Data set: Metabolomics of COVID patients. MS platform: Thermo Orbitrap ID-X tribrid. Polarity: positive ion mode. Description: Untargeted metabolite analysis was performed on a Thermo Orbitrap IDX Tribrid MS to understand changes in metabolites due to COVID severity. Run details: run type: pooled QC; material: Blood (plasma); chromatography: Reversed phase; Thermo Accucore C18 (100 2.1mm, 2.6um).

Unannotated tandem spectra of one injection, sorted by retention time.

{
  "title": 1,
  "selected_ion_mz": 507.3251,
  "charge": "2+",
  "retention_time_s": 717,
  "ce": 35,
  "mass": [104.1069, 105.1103, 184.0729, 195.0577, 240.0990, 313.2734, 342.1854, 419.2559, 462.2822, 463.2844, 478.3293, 479.3325, 480.2935, 498.3192, 498.8201, 507.3268],
  "i": [100, 5, 28, 10, 8, 9, 5, 4, 6, 4, 32, 10, 10, 7, 6, 100]
}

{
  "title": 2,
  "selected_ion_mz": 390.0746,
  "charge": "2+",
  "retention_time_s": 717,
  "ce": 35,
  "mass": [91.0574, 104.1070, 132.0030, 167.0551, 184.0732, 239.0946, 288.0513, 291.9724, 301.9933, 316.0555, 345.9826, 353.0650, 353.5644, 390.0742, 429.0373, 478.3302, 503.0572, 559.0634],
  "i": [2, 4, 3, 6, 4, 4, 3, 8, 4, 2, 15, 4, 3, 100, 2, 2, 3, 3]
}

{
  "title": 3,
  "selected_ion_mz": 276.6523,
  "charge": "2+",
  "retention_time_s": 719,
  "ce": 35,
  "mass": [79.8553, 84.9598, 101.5821, 104.1069, 106.6375, 123.0805, 140.9870, 149.0233, 149.5489, 150.5474, 168.7906, 173.5347, 181.5919, 195.7929, 211.3587, 213.0608, 231.0716, 235.1688],
  "i": [32, 88, 36, 100, 30, 40, 30, 76, 33, 65, 31, 62, 30, 30, 36, 32, 41, 32]
}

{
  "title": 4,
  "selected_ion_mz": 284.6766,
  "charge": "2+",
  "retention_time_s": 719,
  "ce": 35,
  "mass": [81.0699, 83.0856, 86.0964, 95.0855, 97.0648, 104.1070, 109.1012, 123.0415, 149.5485, 157.5373, 158.5398, 159.5342, 184.0734, 197.0781, 253.0680, 253.1044, 268.6500, 269.6440],
  "i": [33, 44, 28, 61, 31, 100, 36, 47, 59, 29, 26, 37, 53, 68, 99, 32, 65, 41]
}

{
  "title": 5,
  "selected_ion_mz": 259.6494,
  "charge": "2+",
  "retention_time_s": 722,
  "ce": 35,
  "mass": [84.9596, 104.1069, 111.0803, 138.5294, 145.5372, 171.0139, 185.0292, 186.0284, 187.0084, 194.0334, 201.0241, 215.0401, 216.0392, 231.0347, 231.1071, 245.0502, 246.0508, 259.6489],
  "i": [15, 7, 7, 9, 8, 11, 69, 12, 14, 7, 45, 100, 14, 32, 9, 75, 11, 11]
}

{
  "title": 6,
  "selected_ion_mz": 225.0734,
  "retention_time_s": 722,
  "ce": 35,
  "mass": [56.9650, 67.0544, 69.0702, 79.0545, 81.0701, 84.9599, 91.0544, 92.0578, 95.0855, 100.9910, 105.0335, 105.0700, 109.0653, 109.1009, 121.1011, 123.0807, 137.0962, 225.0738],
  "i": [100, 39, 54, 45, 60, 46, 89, 64, 61, 40, 64, 49, 42, 61, 48, 50, 69, 58]
}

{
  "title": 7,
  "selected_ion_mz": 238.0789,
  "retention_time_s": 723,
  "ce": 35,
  "mass": [73.0471, 74.0467, 74.0506, 81.0373, 91.0549, 91.0577, 92.0574, 92.0611, 107.0526, 224.0648, 238.0808],
  "i": [71, 22, 14, 6, 8, 34, 12, 14, 13, 63, 100]
}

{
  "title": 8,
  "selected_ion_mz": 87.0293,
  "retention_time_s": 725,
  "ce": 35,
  "mass": [53.0387, 55.0543, 59.0493],
  "i": [5, 100, 4]
}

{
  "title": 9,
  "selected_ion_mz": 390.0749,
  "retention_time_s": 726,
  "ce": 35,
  "mass": [73.0471, 86.0967, 91.0578, 132.0036, 146.0199, 149.0452, 167.0557, 184.0735, 204.9412, 221.0358, 273.9638, 279.0032, 279.0476, 288.0517, 301.9943, 345.9844, 353.0662, 390.0761],
  "i": [38, 11, 16, 26, 9, 28, 13, 11, 10, 9, 16, 9, 13, 12, 22, 50, 12, 100]
}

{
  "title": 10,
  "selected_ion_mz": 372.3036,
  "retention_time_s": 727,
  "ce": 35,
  "mass": [73.0469, 74.9759, 76.0045, 91.0574, 94.1015, 118.1520, 133.9063, 219.2097, 285.0095, 347.2529, 356.0702, 361.2809, 362.2821],
  "i": [24, 15, 14, 76, 13, 17, 15, 14, 21, 15, 30, 16, 100]
}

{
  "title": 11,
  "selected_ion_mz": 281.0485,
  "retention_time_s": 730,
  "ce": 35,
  "mass": [56.9649, 57.0700, 69.0700, 81.0700, 83.0856, 86.0964, 95.0855, 104.1069, 109.1013, 121.1011, 123.0804, 149.0233, 150.0268, 151.0274, 184.0734, 192.9106, 202.8956, 220.9062],
  "i": [74, 58, 88, 71, 48, 100, 91, 48, 54, 64, 54, 89, 95, 48, 52, 69, 80, 77]
}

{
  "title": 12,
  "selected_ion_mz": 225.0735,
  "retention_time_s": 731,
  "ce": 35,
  "mass": [55.0545, 56.9649, 57.0700, 67.0544, 69.0701, 81.0699, 91.0542, 95.0856, 105.0337, 105.0699, 109.1013, 119.0856, 123.0804, 137.0964, 151.0475, 188.0516, 225.0738],
  "i": [34, 78, 35, 58, 32, 63, 100, 84, 52, 38, 33, 34, 56, 32, 40, 32, 47]
}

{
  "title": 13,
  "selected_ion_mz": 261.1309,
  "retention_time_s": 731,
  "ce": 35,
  "mass": [60.0809, 73.0649, 84.9598, 91.0455, 141.9501, 157.9585, 214.0395, 261.1310],
  "i": [24, 29, 29, 15, 16, 19, 18, 100]
}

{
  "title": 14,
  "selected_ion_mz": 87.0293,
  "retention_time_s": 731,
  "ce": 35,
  "mass": [53.0387, 55.0543, 59.0492],
  "i": [5, 100, 4]
}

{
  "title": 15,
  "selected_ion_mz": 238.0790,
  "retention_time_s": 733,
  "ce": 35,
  "mass": [69.0545, 73.0469, 74.0465, 74.0504, 91.0546, 91.0574, 92.0571, 107.0522, 112.0531, 224.0642, 238.0797],
  "i": [7, 51, 12, 8, 12, 40, 14, 10, 8, 54, 100]
}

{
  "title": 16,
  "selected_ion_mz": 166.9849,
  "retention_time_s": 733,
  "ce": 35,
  "mass": [156.9640, 160.2773, 166.9850],
  "i": [6, 2, 100]
}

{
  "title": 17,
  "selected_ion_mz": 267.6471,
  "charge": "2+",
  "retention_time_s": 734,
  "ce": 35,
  "mass": [81.0701, 86.0965, 95.0855, 104.1069, 109.1011, 124.9997, 138.5296, 145.5372, 149.0116, 157.5375, 164.5453, 166.5426, 173.5326, 173.5396, 173.5500, 184.0731, 267.6462, 433.9527],
  "i": [44, 54, 64, 92, 33, 28, 56, 73, 26, 28, 31, 84, 28, 28, 71, 100, 26, 23]
}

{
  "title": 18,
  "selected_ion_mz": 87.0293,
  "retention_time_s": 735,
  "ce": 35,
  "mass": [53.0387, 55.0543, 59.0492],
  "i": [4, 100, 4]
}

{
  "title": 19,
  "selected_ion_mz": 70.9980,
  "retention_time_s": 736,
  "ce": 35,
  "mass": [56.9649, 66.7431],
  "i": [100, 83]
}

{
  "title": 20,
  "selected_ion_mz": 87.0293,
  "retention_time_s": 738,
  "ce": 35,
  "mass": [53.0387, 55.0544, 59.0493],
  "i": [5, 100, 4]
}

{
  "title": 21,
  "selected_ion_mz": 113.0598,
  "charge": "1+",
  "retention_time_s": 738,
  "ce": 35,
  "mass": [64.4959, 68.0497, 70.0654, 80.5397, 83.7964, 92.2349, 98.7951],
  "i": [48, 100, 87, 54, 70, 47, 51]
}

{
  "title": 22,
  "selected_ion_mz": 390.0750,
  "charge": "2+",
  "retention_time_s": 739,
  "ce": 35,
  "mass": [132.0028, 167.0553, 184.0735, 225.0420, 239.0948, 264.9612, 279.0034, 288.0514, 291.9725, 301.9938, 316.0549, 345.9828, 353.0649, 353.5649, 373.0288, 390.0742, 429.0365, 503.0564],
  "i": [4, 6, 3, 2, 5, 2, 4, 5, 11, 6, 3, 20, 6, 3, 3, 100, 2, 4]
}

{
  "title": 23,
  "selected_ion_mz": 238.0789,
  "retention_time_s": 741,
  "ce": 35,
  "mass": [67.0671, 73.0469, 74.0465, 91.0546, 91.0575, 98.0984, 125.8986, 188.7817, 224.0641, 238.0797],
  "i": [8, 49, 15, 9, 23, 7, 8, 8, 46, 100]
}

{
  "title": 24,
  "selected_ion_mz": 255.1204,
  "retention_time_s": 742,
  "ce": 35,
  "mass": [55.0544, 57.0699, 67.0543, 69.0700, 81.0700, 87.0804, 93.0699, 95.0857, 97.0645, 102.0067, 107.0856, 109.1013, 111.0442, 121.1012, 123.0804, 137.0960, 223.0945, 255.1196],
  "i": [39, 76, 47, 85, 73, 34, 45, 66, 38, 31, 54, 37, 32, 78, 100, 56, 50, 80]
}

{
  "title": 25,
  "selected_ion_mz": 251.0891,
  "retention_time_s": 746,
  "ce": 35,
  "mass": [68.9914, 69.0699, 71.0319, 81.9816, 84.9598, 95.0492, 95.0855, 115.8725, 121.1010, 123.0804, 134.8433, 137.0959, 145.1011, 162.9543, 178.9711, 193.0833, 204.7779, 251.0884],
  "i": [44, 57, 35, 38, 93, 90, 53, 48, 76, 81, 37, 44, 36, 72, 95, 100, 39, 87]
}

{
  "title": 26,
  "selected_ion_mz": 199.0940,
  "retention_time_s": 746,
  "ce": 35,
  "mass": [57.9351, 58.9429, 74.0968, 75.9457, 76.9535, 88.9535, 93.9563, 94.9641, 100.0761, 104.9485, 106.9641, 120.9434, 122.9590, 132.9434, 134.9591, 138.9540, 152.9695],
  "i": [10, 48, 18, 18, 47, 12, 4, 8, 4, 100, 81, 22, 5, 5, 22, 13, 16]
}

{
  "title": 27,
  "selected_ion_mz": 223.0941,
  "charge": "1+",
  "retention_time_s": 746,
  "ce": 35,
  "mass": [56.9650, 67.0543, 69.0700, 81.0701, 83.0857, 91.0543, 92.0576, 93.0700, 95.0856, 105.0698, 109.0650, 109.1012, 121.1011, 123.0801, 132.9027, 137.0963, 149.1331, 151.0476],
  "i": [49, 44, 40, 37, 44, 100, 56, 37, 68, 41, 36, 52, 40, 40, 60, 34, 36, 49]
}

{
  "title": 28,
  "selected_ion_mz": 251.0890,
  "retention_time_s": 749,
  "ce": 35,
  "mass": [70.9057, 84.9597, 89.0149, 95.0492, 95.0855, 107.0855, 109.0649, 109.1013, 119.0852, 123.0802, 123.9405, 178.9710, 182.1282, 191.0688, 193.0832, 194.9657, 241.0062, 251.0889],
  "i": [44, 100, 35, 51, 38, 41, 39, 53, 42, 52, 37, 74, 37, 36, 91, 43, 36, 48]
}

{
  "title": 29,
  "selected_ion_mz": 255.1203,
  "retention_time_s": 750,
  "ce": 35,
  "mass": [55.0545, 57.0701, 67.0545, 69.0702, 84.9600, 93.0703, 95.0858, 97.0650, 109.1016, 111.0811, 121.1015, 123.0807, 127.0755, 135.1176, 137.0968, 172.0010, 223.0948, 255.1206],
  "i": [35, 61, 56, 100, 65, 37, 98, 34, 90, 32, 39, 86, 31, 35, 32, 31, 47, 67]
}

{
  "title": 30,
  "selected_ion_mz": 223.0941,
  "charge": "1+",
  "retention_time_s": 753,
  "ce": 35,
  "mass": [56.9649, 81.0700, 91.0543, 92.0575, 95.0855, 105.0337, 109.1012, 121.1012, 123.0803, 126.9654, 132.9023, 137.0959, 151.0474, 154.1693, 165.0908, 192.7712, 197.0122],
  "i": [100, 30, 65, 28, 48, 30, 42, 31, 76, 25, 28, 30, 30, 25, 25, 28, 39]
}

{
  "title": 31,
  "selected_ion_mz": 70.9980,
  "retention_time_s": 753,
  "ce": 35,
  "mass": [56.7031, 56.9649, 60.1757, 60.9926, 63.3845, 65.5076],
  "i": [41, 100, 41, 40, 49, 45]
}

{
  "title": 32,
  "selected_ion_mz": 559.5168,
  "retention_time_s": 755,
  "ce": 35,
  "mass": [559.4327, 559.5167],
  "i": [1, 100]
}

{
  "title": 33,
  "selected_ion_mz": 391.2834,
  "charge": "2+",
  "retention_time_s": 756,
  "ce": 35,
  "mass": [104.1072, 149.0235, 150.0269, 167.0342, 266.9830, 313.2059, 315.9926, 319.1949, 323.2442, 324.9971, 329.9901, 346.0019, 391.2806, 478.3298],
  "i": [4, 100, 9, 9, 5, 5, 5, 7, 6, 5, 5, 4, 4, 9]
}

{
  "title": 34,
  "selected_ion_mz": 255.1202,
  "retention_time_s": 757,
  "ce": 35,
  "mass": [55.0543, 69.0699, 71.0855, 81.0700, 83.0856, 84.9598, 95.0856, 105.0336, 107.0855, 109.1010, 119.0854, 121.1012, 123.0803, 137.0958, 179.1059, 223.0940, 237.1853, 255.1204],
  "i": [56, 82, 32, 55, 35, 71, 40, 46, 68, 80, 36, 69, 100, 49, 31, 79, 31, 99]
}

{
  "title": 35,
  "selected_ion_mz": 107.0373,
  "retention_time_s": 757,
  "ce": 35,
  "mass": [64.9610, 67.9902, 70.0654, 74.9312, 89.0796, 91.0545, 95.0495],
  "i": [55, 54, 73, 100, 67, 76, 88]
}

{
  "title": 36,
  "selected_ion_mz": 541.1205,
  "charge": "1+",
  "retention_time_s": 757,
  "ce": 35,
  "mass": [104.1070, 174.2107, 184.0728, 197.0782, 213.2506, 301.0586, 302.0588, 392.1288, 500.9425, 541.1205],
  "i": [1, 1, 1, 1, 1, 1, 1, 1, 1, 100]
}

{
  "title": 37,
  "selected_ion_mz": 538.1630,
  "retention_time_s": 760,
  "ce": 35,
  "mass": [73.0468, 149.0446, 167.0552, 281.0509, 281.2951, 282.2791, 283.0487, 283.2825, 299.0616, 299.3056, 300.0622, 300.3087, 301.0593, 346.9736, 417.0340, 505.1057],
  "i": [6, 11, 5, 8, 26, 100, 8, 29, 14, 20, 7, 7, 14, 6, 4, 8]
}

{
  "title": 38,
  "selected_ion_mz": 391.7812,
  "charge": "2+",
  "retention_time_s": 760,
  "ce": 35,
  "mass": [149.0235, 150.0271, 167.0345, 294.9877, 313.2061, 315.9921, 317.9897, 319.1956, 323.2440, 336.9978, 338.9947, 478.3303],
  "i": [100, 9, 7, 6, 7, 7, 5, 8, 7, 5, 4, 10]
}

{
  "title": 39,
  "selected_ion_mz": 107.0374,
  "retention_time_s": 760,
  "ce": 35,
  "mass": [65.0150, 70.0652, 74.9312, 79.0544, 88.0758, 91.0543, 95.0492, 98.0828],
  "i": [33, 100, 71, 76, 98, 75, 54, 34]
}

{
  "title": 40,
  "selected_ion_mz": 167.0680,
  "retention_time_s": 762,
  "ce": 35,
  "mass": [57.9349, 58.9427, 70.9799, 75.9454, 76.9533, 84.9598, 88.9533, 88.9904, 92.9482, 93.9560, 94.9638, 103.0060, 104.9481, 106.9638, 107.0008, 120.9430, 121.0165, 138.9536],
  "i": [29, 94, 24, 39, 62, 10, 11, 45, 7, 10, 11, 19, 100, 64, 25, 26, 31, 13]
}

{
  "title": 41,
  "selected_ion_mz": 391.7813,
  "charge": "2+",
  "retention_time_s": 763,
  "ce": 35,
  "mass": [149.0231, 150.0264, 167.0341, 303.9920, 312.9967, 324.9973, 337.2043, 338.9934, 341.2533, 464.3134, 478.3297],
  "i": [100, 6, 8, 4, 6, 5, 9, 7, 8, 5, 9]
}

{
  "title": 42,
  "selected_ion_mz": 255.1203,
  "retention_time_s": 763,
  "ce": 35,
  "mass": [55.0543, 57.0701, 67.0542, 69.0700, 81.0699, 83.0856, 84.9598, 93.0699, 95.0855, 97.0646, 107.0856, 109.1011, 121.1008, 123.0806, 137.0958, 223.0939, 227.0224, 255.1201],
  "i": [64, 84, 50, 100, 68, 45, 89, 53, 91, 83, 47, 54, 52, 85, 58, 95, 52, 67]
}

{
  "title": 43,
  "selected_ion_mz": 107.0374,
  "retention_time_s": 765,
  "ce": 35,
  "mass": [54.0180, 62.9139, 70.0652, 74.8810, 74.9311, 79.0543, 85.0029, 88.0761, 91.0544, 93.0369, 95.0493],
  "i": [39, 40, 89, 43, 57, 43, 37, 56, 90, 48, 100]
}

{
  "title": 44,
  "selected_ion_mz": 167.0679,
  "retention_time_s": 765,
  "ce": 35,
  "mass": [57.9349, 58.9427, 70.9799, 75.9455, 76.9533, 84.9598, 88.9533, 88.9904, 92.9482, 93.9560, 94.9638, 103.0060, 104.9482, 106.9638, 107.0009, 120.9430, 121.0165, 138.9536],
  "i": [29, 93, 22, 40, 60, 10, 11, 40, 7, 10, 11, 18, 100, 62, 24, 24, 28, 13]
}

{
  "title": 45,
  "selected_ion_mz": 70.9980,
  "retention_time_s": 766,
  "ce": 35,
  "mass": [51.9118, 55.3469, 56.9649, 58.4137, 62.5371, 63.2010],
  "i": [35, 28, 100, 29, 30, 39]
}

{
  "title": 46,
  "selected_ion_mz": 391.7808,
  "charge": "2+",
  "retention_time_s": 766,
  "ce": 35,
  "mass": [149.0235, 150.0270, 167.0339, 296.9849, 303.9919, 312.9975, 317.9893, 323.2428, 324.9973, 331.9868, 337.2052, 338.9947, 341.2546, 346.0030, 464.3139, 478.3297],
  "i": [100, 8, 10, 5, 6, 10, 6, 4, 6, 4, 9, 6, 10, 9, 6, 14]
}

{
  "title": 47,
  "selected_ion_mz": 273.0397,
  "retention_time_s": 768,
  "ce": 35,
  "mass": [56.9649, 58.9496, 60.0809, 69.0700, 81.0698, 84.9597, 95.0856, 97.0649, 107.0856, 109.0649, 121.1010, 157.0175, 185.0588, 194.1059, 211.0390, 229.0498, 236.7498, 237.0948],
  "i": [100, 31, 67, 53, 37, 74, 45, 52, 32, 43, 51, 37, 30, 29, 88, 64, 28, 34]
}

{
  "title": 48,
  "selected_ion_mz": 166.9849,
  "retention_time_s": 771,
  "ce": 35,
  "mass": [166.9850, 167.0697, 167.0795, 167.1066, 167.1178, 167.1431, 167.1534, 169.6637, 170.9799, 172.4782, 173.5350, 174.9333, 206.6863, 553.1519, 580.9937, 1553.4163, 1793.0671],
  "i": [41, 100, 17, 32, 9, 22, 6, 7, 9, 6, 7, 6, 6, 7, 7, 8, 8]
}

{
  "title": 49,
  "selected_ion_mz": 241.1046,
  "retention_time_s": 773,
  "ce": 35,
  "mass": [55.0543, 56.9649, 67.0544, 69.0700, 81.0697, 84.9597, 85.0648, 93.0699, 95.0855, 97.0648, 107.0852, 109.1012, 121.1010, 123.0805, 193.1834, 199.0446, 213.0607, 241.1040],
  "i": [43, 37, 45, 72, 42, 64, 36, 66, 72, 45, 34, 62, 76, 80, 38, 96, 100, 93]
}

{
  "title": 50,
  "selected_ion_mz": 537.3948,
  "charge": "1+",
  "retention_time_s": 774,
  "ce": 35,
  "mass": [95.0854, 123.0804, 184.0734, 281.2954, 282.2792, 299.3055, 520.3732, 537.3945],
  "i": [2, 1, 2, 8, 36, 10, 1, 100]
}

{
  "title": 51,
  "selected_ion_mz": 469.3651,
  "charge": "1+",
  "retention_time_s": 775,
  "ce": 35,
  "mass": [68.9870, 108.0384, 155.0256, 155.0596, 178.9626, 274.8988, 292.7426, 335.4116, 411.3649],
  "i": [78, 67, 54, 58, 61, 69, 72, 73, 100]
}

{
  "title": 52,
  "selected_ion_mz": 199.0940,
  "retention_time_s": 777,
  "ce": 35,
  "mass": [57.9349, 58.9427, 74.0966, 75.9455, 76.9533, 93.9561, 94.9639, 104.9482, 106.9639, 107.9718, 118.9639, 120.9431, 120.9795, 122.9588, 134.9589, 138.9538, 152.9694, 170.9801],
  "i": [13, 32, 21, 34, 37, 11, 12, 100, 91, 9, 32, 9, 29, 13, 7, 20, 30, 9]
}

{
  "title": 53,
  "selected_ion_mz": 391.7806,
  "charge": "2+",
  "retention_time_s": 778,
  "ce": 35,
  "mass": [86.0965, 149.0230, 150.0264, 303.9911, 312.9977, 319.1937, 320.0043, 336.9947, 337.2045, 338.2092, 341.2536, 342.2563, 347.1782, 464.3135, 478.3287, 479.3318, 488.2995, 504.3477],
  "i": [31, 81, 37, 28, 21, 22, 19, 17, 68, 31, 64, 33, 17, 25, 100, 38, 17, 20]
}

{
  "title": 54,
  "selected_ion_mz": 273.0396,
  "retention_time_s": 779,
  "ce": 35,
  "mass": [56.9649, 57.0701, 60.0809, 69.0700, 74.0408, 81.0698, 84.0659, 84.9598, 95.0855, 121.1014, 123.0809, 129.1097, 139.0069, 194.8349, 211.0391, 216.0158, 229.0487],
  "i": [73, 49, 60, 41, 36, 49, 39, 100, 91, 81, 49, 46, 88, 41, 68, 48, 57]
}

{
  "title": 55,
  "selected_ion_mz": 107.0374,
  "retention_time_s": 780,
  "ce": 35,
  "mass": [70.0651, 74.9311, 77.0387, 79.0207, 79.0544, 88.0757, 91.0543, 95.0494],
  "i": [56, 100, 49, 48, 55, 56, 100, 98]
}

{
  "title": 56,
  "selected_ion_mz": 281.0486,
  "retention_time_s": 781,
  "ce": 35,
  "mass": [56.9650, 57.0702, 69.0701, 81.0700, 84.9600, 95.0859, 109.1017, 121.1014, 123.0806, 149.0235, 192.9117, 196.9445, 210.9224, 220.9062, 224.9377, 226.8941, 238.9170, 252.9332],
  "i": [83, 51, 55, 48, 59, 78, 49, 58, 58, 48, 56, 79, 62, 100, 45, 74, 75, 48]
}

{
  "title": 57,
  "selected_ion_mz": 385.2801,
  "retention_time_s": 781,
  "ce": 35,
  "mass": [81.0700, 83.0855, 86.0965, 95.0856, 97.0648, 105.0698, 121.1011, 123.0416, 123.0802, 123.1164, 159.1169, 184.0727, 197.0783, 209.0786, 293.1789, 297.1026, 333.1158, 385.2812],
  "i": [90, 49, 83, 83, 51, 59, 73, 100, 84, 47, 50, 48, 51, 50, 87, 50, 49, 53]
}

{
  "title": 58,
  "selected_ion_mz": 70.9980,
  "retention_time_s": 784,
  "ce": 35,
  "mass": [56.9650, 63.6304],
  "i": [100, 23]
}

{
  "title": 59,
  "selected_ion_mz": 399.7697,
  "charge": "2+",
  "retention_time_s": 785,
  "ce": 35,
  "mass": [124.9999, 163.0156, 295.1949, 313.2051, 314.2090, 321.2101, 322.2136, 323.2237, 339.2204, 340.2240, 341.2351, 376.2748, 385.2798, 401.3413, 478.3291, 479.3326, 480.3357, 505.3496],
  "i": [11, 14, 11, 13, 9, 100, 79, 16, 65, 51, 19, 15, 31, 19, 66, 100, 23, 9]
}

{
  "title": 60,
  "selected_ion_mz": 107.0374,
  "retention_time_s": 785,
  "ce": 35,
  "mass": [70.0653, 71.0686, 74.9310, 88.0758, 89.0792, 91.0544, 95.0493],
  "i": [54, 40, 74, 74, 41, 100, 38]
}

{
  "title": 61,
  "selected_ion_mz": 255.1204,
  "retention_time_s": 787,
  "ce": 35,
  "mass": [55.0543, 69.0699, 81.0700, 83.0858, 84.9597, 87.0806, 93.0698, 95.0857, 97.0649, 107.0858, 109.1013, 123.0806, 137.0959, 179.1064, 223.0948, 225.0437, 227.0222, 255.1194],
  "i": [38, 59, 81, 38, 100, 39, 48, 72, 61, 61, 56, 66, 68, 45, 56, 68, 57, 78]
}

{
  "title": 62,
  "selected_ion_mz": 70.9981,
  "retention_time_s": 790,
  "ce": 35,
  "mass": [51.0991, 53.7123, 56.9649, 56.9663, 58.9083, 64.7759, 66.2915],
  "i": [26, 22, 100, 25, 24, 26, 23]
}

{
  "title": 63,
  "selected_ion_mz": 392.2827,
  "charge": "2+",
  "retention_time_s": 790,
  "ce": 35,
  "mass": [86.0965, 104.1069, 149.0231, 150.0266, 173.5341, 294.9866, 303.9913, 308.9827, 317.9876, 319.1945, 323.2429, 324.2452, 337.2050, 341.2531, 358.9963, 464.3154, 478.3289, 479.3327],
  "i": [24, 23, 54, 39, 29, 40, 20, 24, 17, 56, 74, 42, 20, 32, 28, 28, 100, 31]
}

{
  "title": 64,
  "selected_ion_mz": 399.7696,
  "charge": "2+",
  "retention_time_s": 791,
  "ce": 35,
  "mass": [124.9997, 180.9567, 197.0780, 313.2051, 321.2099, 322.2133, 323.2240, 339.2203, 340.2238, 341.2351, 376.2752, 385.2798, 401.3414, 401.3977, 478.3291, 479.3326, 480.3350, 505.3489],
  "i": [13, 8, 9, 20, 100, 98, 15, 60, 56, 22, 25, 53, 17, 9, 73, 100, 19, 13]
}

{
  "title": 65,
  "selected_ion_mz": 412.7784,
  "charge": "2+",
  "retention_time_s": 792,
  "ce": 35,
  "mass": [91.0546, 125.0001, 163.0160, 184.0735, 197.0788, 319.1954, 320.1988, 320.2592, 321.2112, 321.2628, 322.2150, 337.2061, 338.2094, 339.2213, 504.3463, 505.3501, 506.3622, 507.3655],
  "i": [9, 7, 10, 7, 8, 100, 26, 7, 30, 18, 9, 32, 7, 20, 29, 9, 65, 28]
}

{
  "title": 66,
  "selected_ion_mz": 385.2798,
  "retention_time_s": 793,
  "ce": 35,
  "mass": [81.0700, 86.0965, 93.0700, 95.0855, 104.1072, 107.0856, 109.0651, 109.1013, 123.0416, 123.0807, 180.9572, 198.9676, 264.2687, 278.9273, 293.1786, 322.9804, 376.2752, 385.2807],
  "i": [61, 86, 47, 56, 39, 43, 39, 62, 72, 71, 62, 44, 49, 36, 55, 51, 74, 100]
}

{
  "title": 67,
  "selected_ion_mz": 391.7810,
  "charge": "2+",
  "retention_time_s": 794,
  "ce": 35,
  "mass": [86.0965, 149.0231, 150.0266, 173.5387, 214.9182, 294.9862, 296.9841, 303.9903, 308.9835, 319.1942, 323.2430, 324.2454, 329.9892, 336.9967, 464.3122, 478.3291, 479.3317, 489.3006],
  "i": [27, 90, 39, 24, 23, 45, 33, 32, 24, 78, 73, 33, 30, 21, 48, 100, 47, 26]
}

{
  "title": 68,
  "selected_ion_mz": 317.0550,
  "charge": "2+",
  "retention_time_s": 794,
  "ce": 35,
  "mass": [84.9597, 91.0574, 123.0804, 173.5344, 225.0432, 231.0550, 243.0540, 253.0388, 253.0686, 271.1220, 285.0646, 285.0956, 288.5522, 289.0612, 303.0753, 317.0554, 325.5612, 326.0605],
  "i": [9, 5, 5, 4, 6, 11, 4, 4, 6, 5, 12, 13, 4, 10, 4, 100, 6, 5]
}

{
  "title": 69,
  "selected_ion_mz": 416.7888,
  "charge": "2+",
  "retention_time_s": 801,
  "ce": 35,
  "mass": [124.9997, 151.0753, 163.0155, 237.0789, 321.2099, 322.2126, 327.2169, 328.2194, 339.2201, 340.2235, 343.2694, 345.2274, 385.2816, 447.2881, 478.3289, 479.3323, 506.3603, 507.3634],
  "i": [9, 8, 15, 7, 21, 11, 100, 24, 5, 10, 5, 5, 9, 5, 10, 17, 69, 16]
}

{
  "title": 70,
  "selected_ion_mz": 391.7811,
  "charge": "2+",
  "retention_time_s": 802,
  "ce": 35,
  "mass": [86.0965, 149.0231, 150.0267, 167.0334, 173.5376, 294.9865, 303.9908, 308.9842, 313.2042, 319.1947, 321.2269, 323.2426, 324.9969, 329.9893, 338.9928, 341.2534, 478.3289, 479.3344],
  "i": [8, 100, 9, 8, 9, 14, 7, 8, 9, 12, 6, 21, 10, 17, 7, 7, 44, 11]
}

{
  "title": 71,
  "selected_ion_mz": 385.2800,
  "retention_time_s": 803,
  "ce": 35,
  "mass": [69.0702, 81.0704, 84.9600, 86.0968, 95.0858, 97.0650, 123.0421, 123.0808, 163.0161, 180.9574, 197.0791, 198.9680, 255.1204, 293.1795, 311.1899, 321.2114, 338.9966, 385.2820],
  "i": [43, 48, 57, 87, 67, 57, 66, 65, 47, 53, 41, 42, 52, 100, 59, 56, 42, 57]
}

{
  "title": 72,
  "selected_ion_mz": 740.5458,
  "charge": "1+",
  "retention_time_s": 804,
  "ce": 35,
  "mass": [86.0969, 119.0864, 184.0735, 198.0849, 510.4987, 599.5069, 648.0201, 681.4745, 706.3548],
  "i": [11, 100, 19, 7, 10, 16, 9, 19, 10]
}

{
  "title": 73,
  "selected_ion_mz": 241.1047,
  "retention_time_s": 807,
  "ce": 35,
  "mass": [55.0543, 56.9650, 69.0701, 81.0700, 84.9598, 95.0857, 97.0648, 119.0858, 121.1011, 123.0804, 125.0957, 181.0343, 195.0496, 241.1042],
  "i": [46, 36, 51, 36, 47, 62, 31, 32, 81, 100, 27, 72, 45, 52]
}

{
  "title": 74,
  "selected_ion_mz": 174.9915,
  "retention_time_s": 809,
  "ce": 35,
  "mass": [54.9753, 56.0496, 56.9191, 56.9648, 72.0444, 73.0650, 75.0555, 84.9597, 86.0059, 86.9977, 88.0215, 118.0653, 119.0857, 130.0321, 132.0808, 133.0840, 146.9948, 161.8578],
  "i": [32, 88, 28, 99, 39, 50, 32, 100, 35, 28, 90, 38, 38, 42, 61, 68, 30, 40]
}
